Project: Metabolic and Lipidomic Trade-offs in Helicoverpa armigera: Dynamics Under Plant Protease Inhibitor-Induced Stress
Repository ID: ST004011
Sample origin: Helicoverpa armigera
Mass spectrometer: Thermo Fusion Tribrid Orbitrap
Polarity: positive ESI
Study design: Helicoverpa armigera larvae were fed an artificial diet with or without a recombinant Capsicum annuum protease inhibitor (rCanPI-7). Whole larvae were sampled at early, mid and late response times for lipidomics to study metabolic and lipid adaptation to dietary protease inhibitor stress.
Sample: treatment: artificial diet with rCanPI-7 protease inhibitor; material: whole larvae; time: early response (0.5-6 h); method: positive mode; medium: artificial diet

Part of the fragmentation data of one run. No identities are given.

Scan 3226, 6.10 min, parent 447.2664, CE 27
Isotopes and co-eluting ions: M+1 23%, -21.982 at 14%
90.9762;225,
91.0568;82,
116.8761;18,
120.9364;17,
121.9552;17,
148.8216;19,
148.8306;25,
148.8409;55,
148.8503;35,
148.8615;26,
148.8701;16,
149.0218;18,
149.0435;41,
167.0543;50,
167.0690;19,
172.7951;17,
213.1800;17,
229.7937;19,
324.1688;19,
326.9823;25,
327.2238;28,
359.0252;27,
360.0262;30,
361.0235;228,
379.2791;1000,
385.3452;18

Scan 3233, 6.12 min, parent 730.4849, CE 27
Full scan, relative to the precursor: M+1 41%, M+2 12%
82.0945;16,
163.1106;23,
184.0715;64,
219.1727;48,
261.1456;17,
280.3038;17,
284.2809;18,
293.9839;18,
323.1245;32,
323.1465;1000,
379.2089;727,
382.0976;18,
405.6661;19,
406.1399;19,
415.1722;307,
435.2714;38,
453.5447;19,
471.1982;543,
471.2351;146,
489.2090;218,
503.8145;20,
527.2596;292,
527.2978;137,
545.2723;28,
583.3229;225

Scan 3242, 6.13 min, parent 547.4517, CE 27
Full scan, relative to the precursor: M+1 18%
104.1061;578,
133.0998;206,
148.8237;283,
148.8345;292,
148.8455;700,
148.8563;196,
148.8667;244,
178.2194;200,
246.9644;221,
342.3075;188,
353.1801;211,
400.8472;229,
488.2790;1000

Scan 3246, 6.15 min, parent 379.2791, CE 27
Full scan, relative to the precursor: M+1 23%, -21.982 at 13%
81.0991;29,
89.0590;37,
91.9424;27,
95.0848;39,
107.0849;40,
133.1004;41,
187.1468;45,
244.9962;30,
267.3331;30,
337.2017;42,
379.2788;1000

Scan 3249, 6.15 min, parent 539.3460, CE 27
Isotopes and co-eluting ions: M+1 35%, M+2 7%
76.9551;48,
104.1064;602,
105.1096;78,
149.0453;54,
184.0721;918,
185.0756;215,
283.2608;91,
284.2651;150,
461.3280;118,
477.3322;61,
478.3336;72,
479.3384;517,
521.3762;212,
539.3464;1000

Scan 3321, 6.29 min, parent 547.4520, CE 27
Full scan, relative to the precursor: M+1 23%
77.1107;453,
104.1063;899,
106.0053;503,
123.1159;714,
126.8510;465,
193.9301;492,
221.0120;558,
231.7986;479,
284.3028;481,
310.1327;484,
385.7265;466,
408.3724;508,
438.8010;477,
488.2782;1000

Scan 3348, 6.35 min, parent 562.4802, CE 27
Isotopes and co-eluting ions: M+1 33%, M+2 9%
90.0013;15,
92.8918;16,
149.0724;22,
184.0432;16,
219.1724;91,
284.2928;367,
286.8965;18,
310.2724;33,
336.0244;17,
387.3006;53,
408.0779;28,
426.2926;31,
479.0332;18,
540.4174;16,
562.4792;1000

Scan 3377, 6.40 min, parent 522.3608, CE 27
104.1062;23,
184.0721;313,
207.1002;15,
461.3359;67,
462.3097;12,
462.3391;1000,
522.3597;275

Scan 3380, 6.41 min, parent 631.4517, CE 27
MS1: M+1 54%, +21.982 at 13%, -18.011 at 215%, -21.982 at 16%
210.7984;22,
213.8119;22,
238.1387;21,
270.9169;25,
310.9998;26,
319.2216;71,
335.2162;87,
337.2329;113,
387.8880;24,
390.2916;29,
434.7007;24,
528.9052;21,
613.4365;34,
631.4484;1000

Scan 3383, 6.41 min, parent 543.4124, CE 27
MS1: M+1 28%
89.0595;822,
94.8850;581,
103.0750;649,
146.9812;1000,
189.9551;649,
407.4888;680

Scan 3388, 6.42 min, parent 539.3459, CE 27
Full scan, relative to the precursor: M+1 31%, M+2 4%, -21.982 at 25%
409.2834;13,
521.3356;16,
539.3450;1000

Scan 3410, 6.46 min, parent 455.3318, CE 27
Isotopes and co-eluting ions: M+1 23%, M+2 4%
81.0692;9,
85.0278;7,
89.0591;12,
90.9759;7,
93.0693;8,
95.0849;11,
107.0849;8,
109.1004;8,
121.1001;13,
133.0851;11,
135.1156;12,
147.1158;7,
152.1074;6,
161.1312;6,
175.1465;6,
215.1778;8,
256.1278;6,
328.8318;5,
386.7881;6,
407.1752;6,
424.2544;6,
425.7805;6,
427.8059;6,
455.3313;1000

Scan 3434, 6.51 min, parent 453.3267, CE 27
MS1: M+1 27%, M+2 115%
79.8995;8,
89.0591;13,
121.8433;8,
133.0849;25,
134.0880;12,
148.8223;8,
148.8337;12,
148.8439;28,
148.8545;13,
148.8649;7,
148.9149;9,
239.1465;11,
240.1499;10,
297.3127;9,
381.2947;29,
453.3266;1000

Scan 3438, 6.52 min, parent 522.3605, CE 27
86.0960;11,
104.1065;37,
184.0721;499,
207.1004;10,
217.8110;10,
461.3354;67,
462.3391;1000,
504.3385;16,
522.3598;333

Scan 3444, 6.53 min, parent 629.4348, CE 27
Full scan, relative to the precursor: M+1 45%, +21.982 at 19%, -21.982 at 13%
80.1160;35,
89.0594;125,
111.9911;26,
124.9893;24,
131.9100;25,
133.0851;141,
134.0884;29,
177.1114;35,
288.9189;84,
317.2071;26,
333.2008;56,
335.2164;84,
360.3300;25,
380.9004;27,
409.8534;27,
416.2539;34,
611.4170;30,
629.4346;1000

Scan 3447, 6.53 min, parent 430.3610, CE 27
76.8829;54,
90.9761;349,
95.0848;40,
120.0800;654,
158.9629;563,
166.0851;1000,
226.9501;338,
339.3426;167,
354.3120;46,
360.0280;64,
370.3298;145

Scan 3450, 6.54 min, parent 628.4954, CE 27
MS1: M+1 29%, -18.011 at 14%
79.9441;57,
85.0200;57,
89.0592;843,
133.0851;1000,
148.8182;57,
148.8281;92,
148.8379;162,
148.8472;166,
148.8580;75,
148.8676;94,
156.8816;63,
177.1110;290,
217.2512;70,
221.1361;69,
288.9200;245,
299.2543;58,
357.1935;58,
391.0186;76,
393.2231;61,
415.2517;175,
507.5094;59,
510.5588;59,
620.1404;59

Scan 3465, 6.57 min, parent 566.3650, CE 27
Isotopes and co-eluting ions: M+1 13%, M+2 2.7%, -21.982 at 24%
226.9499;19,
436.3019;12,
548.3541;14,
566.3640;1000

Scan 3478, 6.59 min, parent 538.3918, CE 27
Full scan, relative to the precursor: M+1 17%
104.1063;49,
106.9374;25,
152.1201;25,
161.1562;26,
184.0718;76,
222.9051;25,
274.9287;25,
283.2617;46,
306.1691;22,
323.0634;28,
357.3377;24,
377.1039;26,
405.9382;23,
440.3547;24,
454.8637;24,
463.3518;129,
464.3551;1000,
478.3351;38,
538.3906;419

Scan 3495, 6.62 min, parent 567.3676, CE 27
90.9759;15,
147.9735;7,
158.9632;33,
178.8956;6,
226.9499;109,
231.2207;6,
237.7783;6,
272.3342;6,
437.2995;8,
463.5420;6,
488.4319;5,
539.1730;6,
549.3502;20,
567.3629;1000

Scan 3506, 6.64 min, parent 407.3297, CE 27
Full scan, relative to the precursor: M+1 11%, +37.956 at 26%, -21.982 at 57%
118.1119;37,
129.0648;38,
133.1002;35,
173.1485;33,
174.1341;33,
176.8660;30,
179.8425;38,
190.0634;28,
224.7892;31,
224.8687;30,
236.8232;38,
316.1192;39,
360.3212;47,
361.3245;1000,
407.3293;582

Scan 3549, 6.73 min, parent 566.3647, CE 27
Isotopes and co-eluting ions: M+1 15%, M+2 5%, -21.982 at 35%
158.9628;10,
226.9500;39,
436.3009;15,
548.3553;16,
566.3641;1000

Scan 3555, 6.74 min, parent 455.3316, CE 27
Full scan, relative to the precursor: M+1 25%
455.2565;7,
455.2709;5,
455.3311;1000,
455.3909;6,
455.4058;7

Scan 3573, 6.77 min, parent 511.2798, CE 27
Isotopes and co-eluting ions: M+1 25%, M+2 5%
89.0593;67,
133.0852;58,
142.9377;1000,
177.1115;17

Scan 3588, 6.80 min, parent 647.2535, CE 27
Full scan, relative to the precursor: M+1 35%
83.0100;27,
118.0456;29,
140.0703;28,
142.9377;205,
164.9194;1000,
166.0588;40,
184.0724;67,
221.1132;45,
226.9489;28,
232.9063;660,
345.6943;27,
377.2795;155,
407.0426;32,
407.1995;37,
407.2310;29,
437.3003;362,
459.3195;184,
519.3401;52,
523.2740;45,
629.4711;32

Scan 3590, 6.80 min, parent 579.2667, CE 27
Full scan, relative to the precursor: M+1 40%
99.0164;12,
142.9375;184,
164.9194;1000,
184.0722;99,
364.1006;12,
371.6941;12,
408.8733;12,
435.6749;12,
511.2811;27,
519.3431;16,
544.0157;13

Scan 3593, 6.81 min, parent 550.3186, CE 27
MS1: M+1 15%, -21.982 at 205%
211.0927;35,
255.1632;17,
270.7959;19,
288.9215;22,
406.9448;21,
407.0293;35,
495.7491;20,
550.3207;1000

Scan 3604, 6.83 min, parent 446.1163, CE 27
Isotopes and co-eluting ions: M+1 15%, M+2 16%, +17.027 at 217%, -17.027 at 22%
89.0590;63,
91.0569;349,
92.0564;39,
92.0600;37,
106.9560;28,
149.0439;161,
150.0431;47,
165.0901;56,
166.0934;34,
167.0542;155,
168.0540;42,
212.2181;33,
223.0622;44,
225.0414;51,
226.0418;41,
231.0996;90,
241.9010;28,
272.7010;29,
277.9963;39,
325.9839;107,
341.0159;40,
342.0154;185,
343.9951;87,
359.0266;336,
360.0262;1000,
384.2658;35

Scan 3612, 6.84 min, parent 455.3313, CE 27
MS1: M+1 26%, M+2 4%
455.2562;7,
455.2715;6,
455.3313;1000,
455.3915;5,
455.4065;7

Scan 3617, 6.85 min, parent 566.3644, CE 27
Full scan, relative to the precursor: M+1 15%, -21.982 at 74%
83.1194;6,
87.0937;7,
94.9653;7,
143.0150;7,
151.1952;8,
155.1929;8,
158.9628;16,
176.1849;7,
226.9500;62,
268.9196;9,
406.1942;8,
406.2231;8,
406.2516;10,
406.2779;10,
436.3021;18,
548.3535;16,
557.4749;8,
566.3640;1000
